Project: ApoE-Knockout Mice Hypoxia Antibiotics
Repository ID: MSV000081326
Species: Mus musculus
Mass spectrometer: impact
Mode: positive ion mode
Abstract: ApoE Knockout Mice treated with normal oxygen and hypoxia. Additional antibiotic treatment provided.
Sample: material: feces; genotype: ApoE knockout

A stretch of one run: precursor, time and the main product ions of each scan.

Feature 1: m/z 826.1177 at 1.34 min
107.067|5
126.063|6
146.061|10
160.094|4
188.070|52
189.077|8
201.092|5
203.054|4
205.097|17
211.080|5
217.035|4
229.118|5
261.114|5
332.059|5
347.122|5
351.006|5
367.152|4
415.982|5
416.958|5
422.191|4
460.187|4
495.103|4
521.107|5
543.259|5
563.093|4
563.207|5
621.925|7
622.028|100
623.033|16
624.030|5
634.283|4
644.009|7
675.769|5
711.200|4
756.279|4
806.256|5

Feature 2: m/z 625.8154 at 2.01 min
86.095|5
120.080|7
129.102|6
136.074|8
147.065|3
147.112|4
169.129|5
187.143|17
197.126|5
199.180|4
201.123|6
213.159|3
226.119|6
228.130|4
229.154|7
235.107|5
236.114|4
243.093|3
244.126|5
245.124|4
246.144|4
291.939|3
372.192|3
415.962|3
455.987|4
456.986|4
477.985|5
478.991|4
540.004|10
541.009|13
558.013|4
559.018|4
622.028|30
622.924|4
623.031|100
624.033|27

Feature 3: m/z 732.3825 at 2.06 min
86.095|20
120.080|87
129.101|23
130.048|19
136.074|38
169.132|27
171.113|20
185.090|25
189.087|25
195.079|19
197.129|22
199.069|37
199.105|23
200.141|27
201.124|20
215.139|31
216.091|20
217.082|20
217.134|22
226.116|28
243.129|20
244.128|31
245.131|20
259.092|32
267.149|100
277.119|25
295.144|60
296.147|20
326.170|24
340.193|27
355.199|21
357.211|21
358.153|21
424.186|37
469.240|21
490.267|37

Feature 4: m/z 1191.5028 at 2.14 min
189.086|2
319.241|3
337.253|17
338.254|6
352.156|3
462.266|100
463.269|37
464.269|8
478.257|3
480.277|70
481.276|21
482.280|7
483.284|3
498.287|67
499.289|18
500.285|4
516.298|16
517.303|6
580.238|3
596.255|4
598.248|3
769.423|3
995.560|5
996.586|3
1013.578|10
1014.584|5
1016.571|2
1031.597|14
1032.462|3
1032.596|10
1033.599|5
1034.587|2
1093.537|4
1111.541|10
1112.543|5
1113.538|3

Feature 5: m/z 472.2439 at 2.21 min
107.087|2
108.044|2
110.072|2
117.066|2
119.085|2
121.068|2
124.075|3
129.101|2
133.100|2
134.059|2
138.092|2
145.097|2
147.055|2
153.014|2
156.075|2
157.099|3
159.074|2
164.067|2
167.079|2
168.065|8
179.090|2
180.101|100
181.104|10
185.133|2
194.060|2
197.131|2
199.181|3
203.142|2
216.101|2
227.176|2
239.136|2
303.167|13
342.127|2
347.160|12
348.162|4
361.175|2

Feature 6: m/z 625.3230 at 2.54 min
149.061|1
204.974|1
228.971|1
288.930|2
289.943|1
290.922|2
291.941|1
309.951|1
331.955|1
336.948|1
351.957|3
352.945|2
353.955|2
354.939|2
391.978|1
393.971|4
395.965|2
413.975|3
415.974|4
455.988|4
457.976|2
464.217|1
475.994|4
476.999|1
477.989|6
478.991|3
482.226|2
500.238|2
540.005|15
541.012|5
542.006|1
558.017|7
559.010|2
622.029|100
623.030|35
625.316|1

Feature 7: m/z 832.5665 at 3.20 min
86.095|2
142.028|3
147.120|2
155.009|7
173.020|3
216.064|12
218.199|3
229.045|8
252.100|2
268.265|6
269.264|2
299.257|100
300.261|17
301.269|5
344.182|3
357.281|4
379.173|3
379.221|8
380.208|3
380.230|3
383.333|2
403.355|4
422.266|26
423.272|3
424.269|2
427.248|4
437.193|8
437.271|4
438.265|6
440.276|62
441.281|14
442.282|3
477.777|2
492.704|2
535.292|2
562.763|2

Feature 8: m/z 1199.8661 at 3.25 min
130.052|4
134.047|4
138.056|4
146.978|4
164.992|4
184.073|13
205.122|4
367.266|4
399.057|5
405.698|4
413.265|19
414.267|5
415.282|100
416.287|20
417.288|6
433.292|16
434.292|6
437.158|4
455.275|4
462.253|4
484.250|4
526.249|5
546.723|4
646.812|5
653.591|4
684.322|4
760.156|4
762.277|4
771.397|4
804.554|4
807.571|18
808.569|10
809.587|5
898.470|5
928.970|4
937.456|4

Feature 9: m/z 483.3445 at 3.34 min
59.912|4
87.103|4
104.105|4
110.071|3
115.036|4
124.941|4
124.999|6
128.111|4
131.074|3
139.114|4
147.113|6
149.099|4
153.119|3
155.079|4
159.118|4
173.020|4
173.129|5
173.152|3
183.118|4
184.072|14
188.069|4
235.135|3
235.168|4
253.186|5
256.157|4
262.155|4
297.092|5
299.255|4
311.256|10
312.267|5
319.192|4
325.258|4
428.265|4
481.295|4
481.328|5
483.344|100

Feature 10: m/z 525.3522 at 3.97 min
93.056|4
95.083|3
104.107|4
107.087|5
121.083|3
149.139|4
155.013|8
161.136|4
168.980|4
174.047|3
184.076|4
185.086|4
187.101|5
193.039|4
214.070|5
217.167|4
228.227|4
242.293|6
268.163|3
295.121|5
299.262|4
313.270|3
314.279|4
339.287|21
340.273|3
340.297|4
349.195|4
365.182|4
440.750|4
451.206|3
485.236|4
509.266|5
523.385|5
525.354|100

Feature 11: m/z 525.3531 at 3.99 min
55.087|4
98.981|4
107.081|4
110.102|4
125.005|4
131.067|4
133.083|4
133.104|5
136.063|4
137.131|4
143.130|5
143.820|4
151.032|5
175.052|4
177.981|4
184.075|4
190.164|3
211.089|4
218.157|4
221.111|4
229.049|4
231.103|4
261.104|4
300.958|4
313.276|4
314.277|4
330.207|4
339.286|14
340.292|5
341.301|5
368.317|4
393.233|4
433.759|4
492.921|6
522.371|5
525.353|100

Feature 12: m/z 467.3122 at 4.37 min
104.994|6
133.086|6
140.068|7
149.080|6
151.076|5
152.076|8
167.021|6
184.071|9
184.899|6
193.117|11
294.185|5
310.310|6
317.243|18
318.242|12
362.069|5
419.249|5
433.301|5
447.209|4
447.373|7
452.153|5
464.312|4
464.352|5
465.315|5
467.313|100

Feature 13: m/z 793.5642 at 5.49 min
86.094|3
104.108|2
123.117|2
125.000|5
145.043|2
146.983|16
147.982|3
164.992|6
184.073|100
185.075|11
186.069|3
254.169|2
313.274|2
314.259|2
457.241|2
494.125|2
589.500|3
597.477|2
609.485|6
611.494|3
612.515|4
621.476|2
645.489|4
646.477|2
666.479|3
721.471|4
725.577|2
731.505|3
735.484|2
769.469|4
772.693|2
777.522|2
781.564|2
790.613|2
791.645|2
793.564|24

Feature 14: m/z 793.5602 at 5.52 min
86.096|5
98.104|2
117.093|2
124.998|2
125.133|2
146.981|12
147.113|2
162.957|3
184.073|100
185.076|10
186.082|3
191.096|2
195.116|2
251.219|2
313.265|2
502.320|2
520.273|2
542.475|3
575.516|2
597.479|3
601.533|2
609.487|4
610.631|2
613.514|2
613.602|2
645.483|4
666.484|2
721.489|2
722.472|2
737.449|2
747.496|2
759.565|3
769.476|2
780.548|5
783.564|3
793.564|11

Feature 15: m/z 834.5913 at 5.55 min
86.096|4
87.042|3
89.056|3
146.981|13
151.096|3
177.084|4
184.074|100
185.076|14
218.093|3
221.135|3
264.273|4
266.251|3
278.278|3
282.279|7
283.018|3
283.275|3
300.286|6
339.217|3
391.203|3
399.260|4
495.143|3
551.258|3
575.510|4
625.516|4
627.504|4
634.591|4
647.494|4
648.501|5
650.511|3
652.610|9
653.619|5
654.655|6
655.625|4
721.474|4
771.494|5
797.449|3

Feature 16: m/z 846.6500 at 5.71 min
76.098|8
101.094|10
104.104|7
115.076|9
115.111|41
117.089|29
121.103|12
146.981|17
173.154|100
175.134|16
184.073|22
231.193|36
232.201|14
233.175|10
252.182|8
252.265|11
264.273|17
282.280|29
285.244|10
301.302|7
313.270|11
455.025|8
575.497|9
597.483|22
630.619|12
648.612|10
664.626|8
666.632|17
667.640|15
684.648|11
685.643|12
721.495|9
780.558|18
781.557|14
789.668|8
846.649|20

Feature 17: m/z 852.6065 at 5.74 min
87.101|3
95.088|3
115.113|3
146.982|8
173.156|4
174.160|2
184.076|8
187.147|3
234.970|2
265.087|3
285.253|4
299.267|2
305.977|2
363.193|2
455.285|3
478.322|3
517.198|3
524.474|3
571.475|3
577.508|4
578.516|2
597.491|5
598.479|3
599.487|2
672.504|3
673.506|2
721.475|3
722.484|2
726.363|3
780.552|3
781.559|4
782.531|2
794.554|2
838.451|3
850.665|2
852.609|100

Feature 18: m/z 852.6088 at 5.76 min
97.104|2
115.113|2
117.091|3
123.114|2
127.058|2
138.052|2
146.983|7
164.995|2
168.066|2
174.166|2
175.158|2
184.072|7
264.264|2
279.156|2
283.988|2
299.256|2
305.983|2
313.272|2
314.278|2
330.903|2
409.200|2
441.198|2
571.589|2
577.525|2
578.520|2
587.379|2
598.481|2
599.503|2
671.503|2
721.482|3
780.549|4
781.559|2
782.581|2
795.532|2
835.784|2
852.610|100

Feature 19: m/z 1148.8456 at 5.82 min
86.099|8
99.114|6
121.105|7
125.001|7
146.981|26
147.120|7
164.995|7
184.074|100
185.073|8
198.029|6
314.255|6
471.245|7
503.504|8
597.492|12
621.485|7
623.499|9
668.514|8
721.478|35
722.481|6
723.490|10
728.516|8
729.518|8
754.527|12
755.542|7
758.554|11
758.568|13
759.575|11
760.557|6
761.123|6
768.554|7
780.552|39
781.551|25
782.568|14
783.547|8
805.563|6
806.557|8

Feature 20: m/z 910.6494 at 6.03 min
97.102|3
115.106|2
116.100|2
132.088|3
146.985|3
173.154|4
174.151|4
184.070|4
205.085|2
283.013|5
286.999|3
290.242|2
292.218|3
305.984|2
325.250|2
337.276|4
571.475|2
780.552|2
782.554|2
891.368|2
906.703|3
907.589|2
907.687|2
908.725|2
908.898|2
909.132|1
910.650|100

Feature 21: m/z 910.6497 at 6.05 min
44.945|2
115.113|2
116.115|2
117.088|1
145.105|1
146.983|3
173.151|2
174.161|1
175.163|2
176.097|2
184.073|1
190.150|1
203.185|1
215.089|1
231.184|1
232.199|1
305.983|1
306.968|2
317.064|1
337.267|1
339.263|1
381.021|1
418.187|1
502.857|2
555.272|1
578.504|2
598.479|1
769.718|1
820.489|1
841.482|1
907.670|2
908.444|1
908.496|1
908.860|2
909.101|1
910.651|100

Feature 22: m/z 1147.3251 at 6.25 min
146.981|17
164.992|5
184.073|100
185.075|8
186.085|5
339.283|4
437.913|4
538.305|4
577.470|5
597.479|6
599.505|5
695.459|10
696.457|5
715.355|5
721.479|15
723.461|4
728.526|10
729.538|9
732.560|6
745.484|5
754.537|11
755.539|5
756.560|11
758.568|17
759.571|8
760.573|6
778.539|5
780.550|28
781.560|13
782.483|5
782.562|12
784.578|5
786.616|5
804.540|17
806.572|8
1086.635|4

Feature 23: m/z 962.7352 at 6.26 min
99.082|5
101.097|4
115.110|36
117.090|22
157.101|4
157.124|8
159.142|6
173.153|100
174.158|12
175.131|7
176.137|4
184.072|4
185.072|4
191.190|4
231.194|23
232.202|4
233.173|8
234.159|5
249.203|4
262.248|4
264.268|11
265.264|4
282.286|6
283.277|4
284.292|5
289.189|4
289.242|7
291.214|7
293.230|5
309.221|4
347.281|7
483.361|4
622.609|6
780.574|4
781.564|4
962.737|29

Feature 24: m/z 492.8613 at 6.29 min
87.044|43
98.070|32
115.112|35
117.088|100
154.094|38
173.153|81
189.016|33
194.150|35
197.115|31
215.121|34
233.179|31
313.202|38
369.256|52
387.270|31
429.283|56
447.305|62
485.351|47
487.327|36
490.299|33

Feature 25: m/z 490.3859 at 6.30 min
87.042|31
115.109|30
117.092|29
123.063|28
162.022|28
173.152|100
174.159|19
175.128|25
184.077|26
233.168|44
255.157|29
311.223|21
331.208|25
369.261|60
371.212|18
389.257|44
427.306|23
429.290|32
432.297|27
485.340|18
487.327|23

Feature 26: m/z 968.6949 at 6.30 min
57.072|1
115.109|1
116.114|2
117.092|2
118.095|1
159.131|1
173.153|4
174.110|1
184.075|2
191.157|1
231.202|2
622.609|1
784.473|1
815.467|1
905.547|1
964.742|2
965.260|1
965.419|1
965.546|1
965.740|1
966.687|1
966.737|1
967.180|1
968.695|100

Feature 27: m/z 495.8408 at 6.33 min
115.113|6
117.090|15
173.152|6
174.160|6
183.035|7
185.083|5
193.090|5
273.175|9
311.215|7
331.219|5
370.269|5
371.234|10
372.248|10
401.136|6
430.297|7
446.334|9
447.300|10
449.305|5
453.056|5
475.339|7
486.339|6
495.841|100

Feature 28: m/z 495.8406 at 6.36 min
115.113|7
117.093|8
173.153|9
191.143|7
202.102|7
311.216|16
313.197|9
369.255|12
371.249|10
387.270|7
389.254|7
427.303|13
446.321|9
447.285|14
449.308|7
466.094|7
494.141|9
495.842|100

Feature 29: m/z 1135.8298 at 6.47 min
86.096|8
146.982|10
164.982|5
184.072|100
185.073|10
542.262|5
571.471|6
575.499|6
597.478|7
599.505|7
669.434|10
695.465|7
706.546|6
721.482|10
722.486|10
728.520|18
732.555|13
733.565|8
746.578|6
754.531|22
755.542|7
756.545|6
757.563|8
758.575|9
759.545|6
760.574|10
772.595|5
780.553|31
781.553|11
782.560|17
783.567|8
784.584|7
804.555|6
806.563|8
807.577|6
818.659|6

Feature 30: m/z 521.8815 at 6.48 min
97.102|17
100.084|21
107.083|20
115.066|20
117.088|31
157.123|30
173.155|100
233.179|33
256.264|28
264.268|17
268.271|20
268.299|50
312.225|17
369.253|34
370.223|17
371.231|18
387.266|39
389.255|17
425.270|19
429.285|19
495.826|19
498.316|17
503.330|19
503.354|28
517.465|19

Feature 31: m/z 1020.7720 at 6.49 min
62.990|3
87.045|4
115.110|27
116.112|3
117.089|34
146.985|3
155.114|4
157.120|4
159.144|4
173.153|100
174.113|4
174.157|13
175.132|12
175.157|3
176.133|6
177.150|5
184.065|4
189.147|3
215.168|3
231.155|2
231.196|31
232.167|3
232.202|4
233.174|6
234.170|3
282.285|6
289.238|11
291.212|2
309.230|4
349.143|3
349.260|3
407.286|5
520.524|2
782.548|2
1003.744|6
1020.780|45

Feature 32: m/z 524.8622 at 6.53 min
115.109|4
117.091|6
173.151|10
174.139|4
233.175|3
268.299|7
311.221|4
312.220|3
369.267|4
371.241|5
387.268|5
427.298|6
429.285|7
447.285|5
487.320|4
506.334|3
522.603|5
524.862|100

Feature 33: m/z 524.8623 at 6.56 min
117.092|4
173.153|13
231.196|5
268.300|3
311.215|6
313.200|4
369.262|5
371.243|9
385.263|4
387.272|4
427.297|6
429.288|5
445.316|3
447.289|5
448.301|4
486.352|4
487.331|4
503.354|5
504.357|3
505.332|10
524.862|100

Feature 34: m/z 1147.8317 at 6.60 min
146.951|7
146.982|39
164.993|8
184.073|100
185.074|11
198.088|9
545.450|6
551.502|8
571.475|8
577.536|7
597.489|10
598.494|10
599.505|10
621.484|6
695.458|16
696.466|6
722.450|8
723.505|16
724.502|8
732.547|18
745.485|8
746.474|6
754.533|30
755.529|26
756.551|10
757.545|7
758.564|14
759.569|10
760.590|8
780.558|21
781.559|9
782.567|14
783.567|13
784.575|11
804.547|15
805.548|12

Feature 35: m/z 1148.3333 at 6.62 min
146.982|35
184.033|6
184.073|100
549.480|3
571.469|8
575.503|7
597.482|9
599.492|9
621.483|5
695.456|4
697.476|3
721.481|9
724.492|3
728.523|4
729.512|6
732.542|7
733.551|4
745.468|10
747.499|3
754.536|21
755.544|8
756.540|3
758.570|9
760.582|4
761.583|4
780.427|4
780.550|11
781.552|7
782.566|15
783.567|9
788.527|3
804.485|4
804.549|12
805.556|13
806.570|5
807.548|4

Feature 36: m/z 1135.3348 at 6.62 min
146.982|25
184.073|100
185.074|10
545.450|4
549.485|5
551.460|4
571.466|7
572.476|7
573.468|5
597.464|5
622.493|4
695.468|12
696.463|4
698.467|5
707.531|4
721.453|10
723.500|5
728.511|4
732.557|12
733.552|9
754.534|31
755.537|10
756.540|10
757.554|5
758.439|4
758.549|5
760.572|6
780.453|5
780.534|9
781.502|5
781.555|7
782.560|13
783.570|4
784.584|5
804.540|7
805.536|5

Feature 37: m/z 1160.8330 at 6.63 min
86.093|7
146.982|18
184.073|100
198.091|8
571.461|8
597.486|8
599.505|8
600.500|8
621.471|7
622.492|7
695.457|7
697.478|6
721.489|20
722.474|13
723.496|12
732.552|6
734.558|7
745.484|8
747.492|9
754.539|20
755.537|8
756.543|11
758.558|8
759.560|6
761.589|6
780.555|29
781.519|7
781.558|7
782.564|28
783.576|13
784.568|7
804.551|23
805.552|11
806.564|9
807.583|9
811.604|8

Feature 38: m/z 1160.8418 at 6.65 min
86.094|7
146.981|37
147.981|5
184.072|100
198.085|7
239.238|6
441.229|6
577.517|6
597.467|6
599.502|8
621.472|6
623.522|5
624.515|5
696.466|5
721.482|6
728.524|8
735.562|6
754.541|19
755.532|8
756.544|11
757.571|5
758.569|9
759.565|6
760.566|6
761.594|9
780.543|15
781.552|11
782.568|17
783.570|7
784.579|10
804.482|7
804.544|11
805.546|13
806.569|12
807.564|7
808.581|6

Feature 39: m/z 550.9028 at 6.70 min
97.065|12
115.112|58
117.090|38
157.124|18
173.154|100
174.155|28
175.131|32
193.142|22
231.196|23
233.178|23
289.231|13
311.217|25
313.193|35
369.260|16
371.240|39
387.271|13
389.222|14
429.283|25
485.354|16
488.320|20

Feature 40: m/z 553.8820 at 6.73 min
115.112|5
117.090|6
173.154|6
174.156|3
231.193|2
233.180|2
255.154|2
273.169|2
311.222|2
369.260|3
371.242|2
427.308|3
429.286|6
445.313|3
485.345|2
487.325|3
544.396|2
550.627|2
551.634|2
553.882|100
